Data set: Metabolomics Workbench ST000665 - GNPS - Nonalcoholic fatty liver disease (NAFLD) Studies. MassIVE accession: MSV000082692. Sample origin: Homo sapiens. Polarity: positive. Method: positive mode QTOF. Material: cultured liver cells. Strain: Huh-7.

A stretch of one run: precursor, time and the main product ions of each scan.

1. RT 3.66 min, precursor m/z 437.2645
{"mz_values": [420.371,420.320,402.354,402.337,384.341,384.321,377.264,366.321,355.269,338.352,316.977,289.221,274.999,274.985,256.967,243.091,195.038,184.072,116.970,108.090,100.114,83.082,59.086,59.063,57.070], "intensity_values": [32,11,28,93,15,15,30,20,34,19,9,18,4,17,77,4,42,34,3,8,27,14,6,100,4]}

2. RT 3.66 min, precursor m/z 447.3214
{"mz_values": [447.326,430.332,389.085,389.060,387.295,371.053,253.089,195.036,184.068,116.968,59.062], "intensity_values": [57,2,3,15,2,12,58,100,6,12,58]}

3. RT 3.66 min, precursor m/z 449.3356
{"mz_values": [431.393,431.016,388.977,372.971,372.956,346.935,346.914,330.938,255.004,196.037,195.032,184.077,170.925,116.968,100.112,59.063], "intensity_values": [8,4,15,11,4,5,4,3,29,5,52,4,7,5,6,100]}

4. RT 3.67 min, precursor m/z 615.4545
{"mz_values": [606.939,580.449,557.404,555.254,555.236,495.231,480.800,479.345,436.253,421.380,421.316,421.242,421.216,416.248,415.248,217.010,195.037,133.086,116.967,89.072,89.062,59.062], "intensity_values": [41,27,52,91,32,37,48,12,35,68,23,34,11,11,79,24,100,25,24,10,44,59]}

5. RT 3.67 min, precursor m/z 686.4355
{"mz_values": [686.439,651.487,633.426,587.275,587.241,545.414,501.243,492.384,447.200,445.179,431.100,311.322,281.049,205.127,195.035,184.070,163.116], "intensity_values": [100,6,3,4,1,72,7,3,2,2,5,3,4,2,8,2,2]}

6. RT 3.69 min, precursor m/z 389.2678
{"mz_values": [389.269,371.055,329.009,279.160,277.145,195.036,167.033,152.989,149.023,134.978,116.968,111.117,69.070], "intensity_values": [5,17,1,2,1,100,4,2,29,4,30,2,3]}

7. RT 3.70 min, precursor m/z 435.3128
{"mz_values": [435.312,418.359,400.326,393.266,382.314,375.258,375.209,375.005,314.983,253.092,241.108,195.037,167.032,150.021,149.021,59.062], "intensity_values": [58,2,4,8,2,100,3,2,8,2,1,8,2,2,2,14]}

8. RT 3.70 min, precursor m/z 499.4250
{"mz_values": [464.393,441.311,439.329,400.350,380.260,379.283,379.253,373.975,305.321,217.015,140.074,98.985,59.061], "intensity_values": [39,48,38,9,54,9,36,100,32,41,5,9,68]}

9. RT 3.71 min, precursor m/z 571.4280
{"mz_values": [571.431,562.917,561.467,554.434,554.398,547.332,513.293,513.275,436.779,428.261,377.319,372.234,309.192,265.163,221.137,195.036,177.114,152.990,134.982,133.084,116.968,89.061,73.034], "intensity_values": [86,23,1,5,1,1,3,1,2,2,1,1,2,1,2,100,3,2,2,7,10,4,1]}

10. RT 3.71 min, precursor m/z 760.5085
{"mz_values": [758.045,743.542,742.503,724.495,707.515,619.476,601.476,600.486,600.457,599.477,583.489,583.471,496.344,476.325,416.041,402.349,402.193,401.344,401.193,385.331,376.343,367.323,359.315,341.304,339.302,339.283,293.282,267.263,184.073,125.001], "intensity_values": [2,6,74,9,2,15,47,3,3,3,2,4,4,4,3,36,14,15,13,19,18,14,31,27,3,3,9,3,100,3]}

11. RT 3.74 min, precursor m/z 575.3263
{"mz_values": [575.323,515.259,515.230,515.183,381.296,238.998,217.017,196.047,195.039], "intensity_values": [29,1,1,2,14,3,100,1,2]}

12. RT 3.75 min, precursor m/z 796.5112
{"mz_values": [796.523,793.978,778.508,760.493,737.472,737.440,737.422,720.463,678.424,655.495,637.483,619.476,613.438,438.205,437.195,393.297,391.286,382.303,339.289,299.199,281.190,184.075], "intensity_values": [100,1,22,2,1,2,1,1,1,8,13,2,1,1,1,1,1,1,2,1,1,7]}

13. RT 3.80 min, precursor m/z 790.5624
{"mz_values": [790.557,787.990,772.538,755.480,754.499,676.454,649.511,649.491,631.499,613.499,613.480,596.230,489.358,451.343,449.321,436.285,401.338,393.242,357.236,313.276,301.212,185.072,184.073], "intensity_values": [100,1,18,1,3,1,1,1,2,1,3,1,1,1,1,3,1,1,1,1,1,1,15]}

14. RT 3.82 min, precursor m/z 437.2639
{"mz_values": [437.266,420.366,420.323,419.784,419.369,402.344,392.291,392.270,384.332,377.260,377.041,376.983,366.320,343.234,338.136,336.187,336.178,317.015,316.984,314.990,274.995,274.975,271.297,256.963,243.286,243.180,243.087,195.034,184.075,150.027,149.022,125.004,116.971,100.112,98.977,59.063], "intensity_values": [100,19,14,5,4,17,7,5,5,8,5,4,4,5,5,6,3,3,25,11,4,5,5,79,6,8,5,25,34,11,12,3,3,14,4,66]}

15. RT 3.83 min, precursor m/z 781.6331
{"mz_values": [781.623,763.510,763.482,738.465,721.558,721.534,640.495,640.466,622.479,423.315,381.297,184.071], "intensity_values": [17,4,1,1,1,1,2,1,3,3,100,1]}

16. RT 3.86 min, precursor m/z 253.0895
{"mz_values": [253.090,195.036,152.990,134.978,116.968,114.951,88.937,59.063], "intensity_values": [8,100,2,5,64,3,2,36]}

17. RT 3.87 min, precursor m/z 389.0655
{"mz_values": [389.066,371.054,329.008,195.036,152.990,134.979,116.968], "intensity_values": [7,20,1,100,2,4,31]}

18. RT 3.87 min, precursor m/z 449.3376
{"mz_values": [449.339,431.021,391.182,388.978,346.915,273.019,272.978,255.092,255.002,239.005,197.037,195.039,184.078,135.118,133.086,116.972,116.967,114.957,114.097,100.111,59.063], "intensity_values": [62,17,7,45,6,8,20,4,41,20,7,38,9,2,2,4,10,5,14,5,100]}

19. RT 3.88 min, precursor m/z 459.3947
{"mz_values": [459.398,442.243,441.209,424.361,349.246,232.974,195.035,187.144,107.088,100.115,59.063], "intensity_values": [90,8,5,15,14,4,6,5,6,5,100]}

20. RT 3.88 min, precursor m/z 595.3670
{"mz_values": [595.372,554.426,535.206,496.443,478.422,401.366,401.194,399.904,289.071,240.188,195.036,134.978,116.968,59.062], "intensity_values": [14,2,1,2,1,2,42,1,2,1,100,1,8,1]}

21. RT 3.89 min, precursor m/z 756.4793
{"mz_values": [756.486,738.550,738.530,738.498,697.459,697.437,695.424,615.473,597.477,597.446,573.442,562.464,356.352,339.287,333.204,277.203,277.188,259.163,235.166,217.020,195.041,184.071], "intensity_values": [100,1,3,9,1,1,1,13,4,10,1,1,1,8,2,1,1,1,1,1,1,7]}

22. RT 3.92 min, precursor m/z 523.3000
{"mz_values": [403.219,403.209,401.227,325.221,315.018,311.314,237.079,221.132,195.114,195.032,184.076,184.059,134.982,117.069,100.108,91.054], "intensity_values": [19,100,19,34,25,33,22,14,20,33,42,13,11,51,14,14]}

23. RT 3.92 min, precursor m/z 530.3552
{"mz_values": [530.357,336.226,195.036,152.991,134.980,123.074,116.968], "intensity_values": [15,2,100,2,3,1,11]}

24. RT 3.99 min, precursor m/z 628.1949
{"mz_values": [628.192,611.175,593.157,445.121,429.090,415.266,389.110,371.101,369.925,359.030,355.070,341.016,324.990,299.056,297.085,285.010,281.050,266.997,265.019,241.079,237.079,223.064,207.032,149.046,147.063,73.048], "intensity_values": [55,8,6,28,20,1,2,100,2,4,100,20,1,2,9,3,23,20,2,4,2,26,7,2,1,4]}

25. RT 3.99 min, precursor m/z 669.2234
{"mz_values": [669.221,618.009,441.994,279.095,261.170,217.020,81.073,59.062], "intensity_values": [100,7,1,1,4,1,2,21]}

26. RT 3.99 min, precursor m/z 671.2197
{"mz_values": [671.210,653.413,618.527,59.062], "intensity_values": [100,23,33,61]}

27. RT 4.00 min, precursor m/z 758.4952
{"mz_values": [740.493,722.477,617.472,599.468,581.458,462.300,393.298,339.289,281.046,261.183,243.175,225.164,201.163,184.073], "intensity_values": [100,14,6,36,11,4,5,6,1,1,2,1,2,14]}

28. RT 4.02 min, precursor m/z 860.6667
{"mz_values": [843.641,842.588,824.574,802.538,801.472,675.512,506.354,505.345,185.077,184.073], "intensity_values": [10,100,20,6,7,4,6,5,4,70]}

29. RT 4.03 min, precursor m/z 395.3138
{"mz_values": [395.314,339.227,335.192,335.041,201.078,201.046,195.036,170.037,155.076,152.030,151.034,151.022,150.028,149.023,145.093,140.987,109.100,100.110,60.065,59.063], "intensity_values": [100,1,2,1,2,18,2,2,1,5,1,2,3,1,1,2,1,1,1,7]}

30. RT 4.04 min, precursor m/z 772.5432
{"mz_values": [772.534,770.050,755.585,754.530,736.508,736.485,654.432,654.407,631.495,613.480,612.376,595.465,531.405,489.362,339.290,313.276,184.072], "intensity_values": [100,1,2,53,1,1,1,1,8,12,1,1,1,1,1,1,18]}
